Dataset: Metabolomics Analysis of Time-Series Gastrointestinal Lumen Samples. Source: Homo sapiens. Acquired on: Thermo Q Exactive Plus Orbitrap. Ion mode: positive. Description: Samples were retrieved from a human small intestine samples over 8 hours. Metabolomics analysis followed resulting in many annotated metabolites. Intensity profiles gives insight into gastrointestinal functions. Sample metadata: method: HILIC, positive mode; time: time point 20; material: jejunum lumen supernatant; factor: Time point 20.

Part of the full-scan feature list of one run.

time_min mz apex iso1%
0.08 158.0273 7.3e6 -
0.10 83.0605 5.5e6 -
0.11 74.0965 3.5e6 -
0.11 83.0605 5.7e6 -
0.13 74.0965 3.6e6 -
0.19 88.0759 3.4e6 -
0.21 158.0273 6.8e6 -
0.21 74.0965 3.3e6 -
0.22 83.0605 5.5e6 -
0.29 74.0965 3.1e6 -
0.32 100.0759 1.0e7 6
0.34 74.0965 3.0e6 -
0.37 158.0273 6.7e6 -
0.40 74.0965 2.8e6 -
0.47 74.0966 2.8e6 -
0.51 158.0274 7.1e6 -
0.54 83.0605 5.6e6 -
0.58 83.0605 5.8e6 -
0.58 74.0965 2.8e6 -
0.60 74.0966 2.7e6 -
0.62 74.0966 2.7e6 -
0.62 83.0605 5.7e6 -
0.64 74.0966 2.7e6 -
0.66 74.0966 2.6e6 -
0.68 83.0606 5.5e6 -
0.70 74.0966 2.6e6 -
0.71 118.0654 2.8e6 -
0.73 74.0966 2.5e6 -
0.78 100.0759 1.0e7 6
0.78 158.0274 7.7e6 -
0.78 74.0966 2.6e6 -
0.80 158.0274 5.7e6 -
0.80 83.0605 5.6e6 -
0.81 74.0966 2.5e6 -
0.82 158.0274 6.8e6 -
0.82 83.0605 5.5e6 -
0.85 83.0605 5.5e6 -
0.85 74.0966 2.5e6 -
0.86 88.0760 2.8e6 -
0.89 83.0605 5.6e6 -
0.90 74.0966 2.5e6 -
0.92 158.0274 6.6e6 -
0.94 663.4553 8.1e6 46
0.94 708.5129 7.8e6 46
0.94 536.1665 6.3e6 48
0.94 680.4816 5.6e6 47
1.00 219.1959 3.0e6 13
1.02 340.2491 3.5e6 22
1.03 338.3425 2.3e7 23
1.03 74.0966 2.4e6 -
1.04 254.2120 4.9e6 14
1.04 226.1806 1.9e8 14
1.04 228.1962 7.9e7 14
1.04 244.1913 5.5e7 14
1.04 431.3852 5.1e7 27
1.04 208.1701 2.6e7 10
1.04 209.1541 2.1e7 13
1.04 191.1434 9.6e6 12
1.04 247.2273 8.7e6 15
1.04 173.1329 8.5e6 14
1.04 209.1779 7.1e6 14
1.04 771.6471 6.3e6 47
1.04 264.2540 4.6e6 16
1.04 163.1484 4.4e6 11
1.04 408.3092 4.1e6 24
1.04 95.0857 3.6e6 7
1.04 81.0700 2.9e6 8
1.04 170.1543 2.9e6 10
1.04 181.1590 2.9e6 -
1.04 211.1697 2.7e6 15
1.04 193.1592 2.4e6 19
1.05 158.1543 1.7e7 9
1.05 198.1493 4.5e6 10
1.05 200.1649 3.8e6 13
1.05 192.1387 2.5e6 -
1.06 354.3374 3.2e6 22
1.06 403.3538 3.2e6 26
1.06 308.2802 2.5e6 20
1.07 375.3225 1.7e7 22
1.07 172.1335 1.5e7 9
1.07 170.1179 1.2e7 9
1.07 188.1285 5.9e6 9
1.07 153.0913 3.8e6 11
1.07 109.1014 3.8e6 9
1.08 100.0759 9.7e6 -
1.11 315.1346 3.6e6 18
1.12 207.1596 1.0e7 12
1.12 88.0759 3.1e6 -
1.12 224.1861 2.5e6 10
1.13 228.1964 2.3e7 13
1.13 273.2543 6.6e6 15
1.13 212.0205 3.7e6 9
1.15 171.1495 3.9e6 9
1.15 214.1804 2.4e6 15
1.17 200.1649 2.6e6 8
1.19 251.1859 3.4e6 15
1.22 341.2806 2.0e7 21
1.22 135.1018 6.4e6 7
1.23 172.1335 9.7e6 11
1.23 158.0273 6.0e6 -
1.23 217.1914 2.8e6 12
1.28 195.0882 1.1e7 9
1.28 204.1446 5.9e6 6
1.28 193.1440 2.7e6 8
1.30 83.0605 5.3e6 -
1.34 88.0759 3.2e6 -
1.34 96.0446 2.9e6 7
1.39 152.0710 2.5e6 10
1.41 244.1913 5.2e7 15
1.41 226.1806 3.3e7 14
1.41 289.2492 1.8e7 17
1.41 266.1733 3.2e6 15
1.43 158.0274 6.4e6 -
1.44 114.0916 1.4e7 6
1.45 88.0760 2.9e6 -
1.46 230.1756 7.0e6 13
1.46 212.1652 5.4e6 12
1.46 275.2336 3.9e6 14
1.49 83.0605 5.3e6 -
1.50 232.0279 9.0e7 9
1.50 249.0545 2.2e7 8
1.50 152.0709 1.5e7 9
1.50 277.0859 2.4e6 8
1.51 198.1493 8.7e6 11
1.51 216.1598 7.9e6 12
1.51 261.2179 3.8e6 -
1.52 184.1336 3.2e6 -
1.54 170.1179 4.7e7 10
1.54 188.1285 2.6e7 9
1.54 233.1865 2.1e7 13
1.54 210.1106 6.4e6 -
1.54 142.1230 6.2e6 9
1.54 124.1124 3.3e6 -
1.56 83.0605 6.2e6 -
1.59 100.0759 1.2e7 -
1.60 158.0273 7.1e6 -
1.60 83.0605 5.7e6 -
1.61 100.0759 1.4e7 6
1.65 195.1232 3.1e7 9
1.65 212.1499 3.3e6 9
1.70 239.1494 3.9e6 12
1.72 232.0280 1.5e7 8
1.72 151.0968 1.4e7 7
1.72 168.1234 5.0e6 7
1.72 249.0545 3.8e6 8
1.72 196.1551 3.5e6 9
1.74 170.1179 2.5e6 11
1.77 332.3319 3.2e6 24
1.79 181.0724 1.1e7 8
1.79 123.0555 2.8e6 7
1.81 304.3007 3.1e6 22
1.81 158.0274 6.6e6 -
1.81 83.0605 5.7e6 -
1.88 83.0606 5.6e6 -
1.93 158.0274 6.2e6 -
1.93 141.0007 2.5e6 -
1.97 185.1290 6.1e6 10
1.98 83.0605 5.8e6 -
2.01 83.0606 5.5e6 -
2.06 227.1759 2.2e7 13
2.06 83.0605 5.7e6 -
2.10 214.2532 2.7e6 15
2.18 141.0007 2.5e6 7
2.19 100.0760 9.6e6 -
2.20 88.0760 3.0e6 -
2.22 83.0606 5.6e6 -
2.24 83.0606 5.8e6 -
2.26 153.0662 3.1e6 8
2.27 158.0274 6.7e6 -
2.31 122.0967 1.3e7 9
2.31 83.0605 5.6e6 -
2.32 141.0007 2.6e6 7
2.33 158.0274 7.2e6 -
2.36 118.0654 2.8e6 -
2.40 83.0606 5.6e6 -
2.42 88.0759 3.1e6 -
2.47 88.0759 3.0e6 -
2.52 83.0606 5.6e6 -
2.56 88.0760 3.1e6 -
2.57 83.0605 5.6e6 -
2.57 88.0759 3.1e6 -
2.59 158.0274 6.3e6 -
2.60 83.0605 5.6e6 -
2.62 158.0274 6.8e6 -
2.64 83.0605 5.5e6 -
2.68 130.1594 1.0e7 8
2.68 141.0007 2.5e6 7
2.69 96.0446 4.2e6 5
2.70 88.0759 3.0e6 -
2.72 96.0446 3.6e6 -
2.74 83.0606 5.7e6 -
2.77 83.0606 5.6e6 -
2.77 88.0760 3.0e6 -
2.89 61.0400 9.4e6 -
2.90 88.0759 3.2e6 -
2.92 61.0400 1.2e8 0
2.94 121.0723 4.2e6 1
2.94 274.1228 2.6e6 12
2.95 61.0399 1.4e8 1
2.97 182.1909 3.5e6 14
2.98 61.0400 7.3e7 -
2.99 61.0400 4.9e7 -
3.07 158.0274 6.7e6 -
3.13 158.0274 5.8e6 -
3.14 122.0967 9.2e6 -
3.14 83.0605 5.9e6 -
3.14 88.0759 3.2e6 -
3.19 83.0606 5.6e6 -
3.25 431.3942 2.9e6 28
3.29 83.0605 5.7e6 -
3.29 151.1464 2.4e6 3
3.30 88.0760 2.8e6 -
3.32 150.1430 4.5e7 7
3.36 158.0274 7.1e6 -
3.38 83.0605 5.5e6 -
3.40 83.0605 5.5e6 -
3.44 403.3622 3.0e6 26
3.44 83.0606 6.1e6 -
3.48 83.0606 6.7e6 -
3.51 83.0606 4.9e6 -
3.55 141.0007 2.6e6 -
3.55 83.0606 2.5e6 -
3.64 88.0759 3.2e6 -
3.65 158.0275 7.1e6 -
3.65 141.0007 2.6e6 -
3.68 83.0605 5.5e6 -
3.69 375.3307 2.7e6 24
3.69 88.0759 3.1e6 -
3.70 83.0606 5.3e6 -
3.71 102.1280 7.1e6 7
3.75 88.0759 3.2e6 -
3.78 102.1280 1.6e7 -
3.83 102.1280 1.1e7 -
3.83 88.0759 3.2e6 -
3.84 83.0606 5.0e6 -
3.86 88.0759 2.9e6 -
3.88 88.0759 3.3e6 -
3.91 83.0606 5.2e6 -
3.92 448.3068 1.4e7 29
3.92 493.3648 6.0e6 30
3.93 141.0007 2.6e6 8
3.97 83.0606 5.2e6 -
3.97 88.0759 3.2e6 -
4.00 83.0606 5.5e6 -
4.08 83.0606 5.3e6 -
4.10 83.0606 5.2e6 -
4.14 83.0606 5.6e6 -
4.14 88.0759 3.2e6 -
4.20 83.0606 5.4e6 -
4.25 88.0759 3.3e6 -
4.28 88.0759 3.2e6 -
4.32 141.0007 2.5e6 -
4.33 88.0759 3.1e6 -
4.34 83.0606 6.0e6 -
4.37 158.0275 6.8e6 -
4.39 88.0759 3.3e6 -
4.44 302.2334 3.9e6 18
4.50 83.0606 6.1e6 -
4.53 88.0759 3.1e6 -
4.55 453.3447 2.5e6 -
4.56 88.0759 3.2e6 -
4.57 432.3119 6.4e6 29
4.57 495.3805 3.2e6 31
4.60 83.0606 6.3e6 -
4.60 88.0759 3.2e6 -
4.60 358.2597 2.5e6 22
4.65 118.0654 3.0e6 -
4.65 144.9825 2.7e6 -
4.70 69.0449 3.9e6 2
4.70 144.9826 3.1e6 -
4.71 207.0593 1.6e7 11
4.71 122.0967 1.1e7 8
4.71 69.0450 3.7e6 3
4.71 141.0007 2.7e6 -
4.73 118.0656 2.7e6 -
4.75 83.0606 6.8e6 -
4.75 291.2366 8.4e6 15
4.78 83.0606 6.7e6 6
4.79 74.0966 8.3e6 -
4.81 88.0759 3.3e6 -
4.83 74.0966 1.3e7 4
4.83 118.0654 3.0e6 -
4.83 286.2749 2.5e6 21
4.83 495.3805 9.7e6 33
4.84 88.0759 3.0e6 -
4.84 472.3045 2.8e6 29
4.89 432.3119 2.4e8 29
4.89 414.3014 1.6e8 28
4.89 467.3492 5.1e7 31
4.89 108.0757 2.5e6 -
4.90 508.3758 1.7e7 34
4.90 899.6383 7.0e6 -
4.95 122.0967 6.8e6 -
4.95 88.0759 3.0e6 -
4.98 450.3225 3.2e8 29
4.98 112.5783 3.6e6 -
5.06 102.1280 2.5e6 -
5.07 122.0967 7.0e6 -
5.07 114.0665 2.3e8 2
5.07 563.3819 5.7e6 32
5.08 83.0606 6.7e6 -
5.09 227.1258 4.0e7 9
5.09 100.0759 9.1e6 -
5.10 114.0665 3.7e8 4
5.10 83.0606 6.8e6 -
5.10 115.0635 4.4e6 5
5.10 88.0759 3.2e6 -
5.11 117.0853 1.6e8 4
5.11 230.1447 3.3e7 7
5.11 233.1635 7.5e6 7
5.12 122.0967 7.3e6 -
5.13 102.1280 2.7e6 -
5.14 115.0699 7.1e6 -
5.17 83.0606 7.0e6 -
5.17 508.3639 2.8e6 30
5.17 553.4228 3.1e6 32
5.17 141.0008 2.8e6 -
5.18 102.1280 2.6e6 9
5.21 498.2897 7.0e6 29
5.21 88.0759 3.3e6 -
5.22 83.0606 6.7e6 -
5.24 495.3806 4.8e6 30
5.30 118.0654 3.1e6 -
5.30 88.0759 3.2e6 -
5.30 86.0966 2.7e6 5
5.33 104.1072 3.2e8 -
5.34 113.1637 8.2e7 3
5.34 482.2948 4.1e6 26
5.34 114.1671 3.4e6 5
5.34 464.2841 2.9e6 33
5.35 104.1072 5.9e8 0
5.35 105.1105 3.2e7 2
5.35 416.3170 2.4e7 27
5.36 108.1323 5.5e6 5
5.38 88.0759 3.2e6 -
5.40 137.0462 1.1e7 6
5.41 88.0759 3.2e6 -
5.48 522.3571 2.6e6 29
5.48 72.0810 3.1e6 5
5.49 118.0654 2.8e6 -
5.51 520.3413 4.7e6 27
5.52 496.3412 4.5e6 27
5.53 517.3320 1.4e8 30
5.53 464.2842 1.2e8 29
5.53 482.2948 5.8e7 30
5.54 500.3054 1.1e8 30
5.55 545.3637 3.0e6 -
5.55 166.0728 2.8e6 12
5.56 524.3725 2.3e7 31
5.56 166.0728 4.6e6 7
5.57 522.3569 1.2e7 28
5.57 104.1073 3.3e6 -
5.58 122.0967 4.2e6 -
5.59 510.3569 2.8e7 26
5.60 520.3413 4.3e6 28
5.62 496.3410 6.2e7 27
5.62 83.0606 3.6e6 -
5.62 88.0759 3.1e6 -
5.64 85.1324 1.8e7 -
5.65 575.3739 1.9e7 34
5.65 558.3474 3.3e6 35
5.65 522.3260 2.8e6 37
5.66 85.1324 3.4e7 3
5.66 603.4056 3.8e6 37
5.66 540.3368 3.1e6 36
5.68 141.0007 2.8e6 -
5.69 83.0606 3.5e6 -
5.70 76.0759 4.2e6 4
5.71 88.0759 3.2e6 -
5.72 118.0654 3.0e6 -
5.74 464.3018 3.6e6 27
5.74 556.3318 2.7e6 34
5.78 279.1712 2.8e6 17
5.81 466.3001 2.9e6 27
5.83 475.2928 3.6e6 28
5.86 466.2942 4.1e6 24
5.86 88.0759 3.4e6 5
5.91 100.0760 8.1e6 -
5.92 298.1155 3.1e6 12
5.95 241.2043 9.4e6 29
5.95 122.0968 3.3e6 -
5.95 141.0008 2.8e6 -
5.97 74.0966 2.4e6 -
5.99 118.0656 2.4e6 -
6.00 466.3177 3.3e6 30
6.06 88.0759 2.8e6 -
6.08 265.1192 3.3e6 13
6.14 100.0760 7.5e6 -
6.15 88.0760 2.7e6 -
6.21 245.1868 8.5e6 13
6.22 122.0968 2.5e6 -
6.23 74.0966 3.5e6 -
6.26 524.3707 1.9e7 33
6.26 510.3550 5.2e6 23
6.28 466.3175 5.3e8 29
6.28 483.3440 1.7e8 29
6.28 448.3069 1.4e8 30
6.28 430.2962 1.1e8 29
6.28 412.2857 3.4e7 29
6.28 116.5769 6.0e6 -
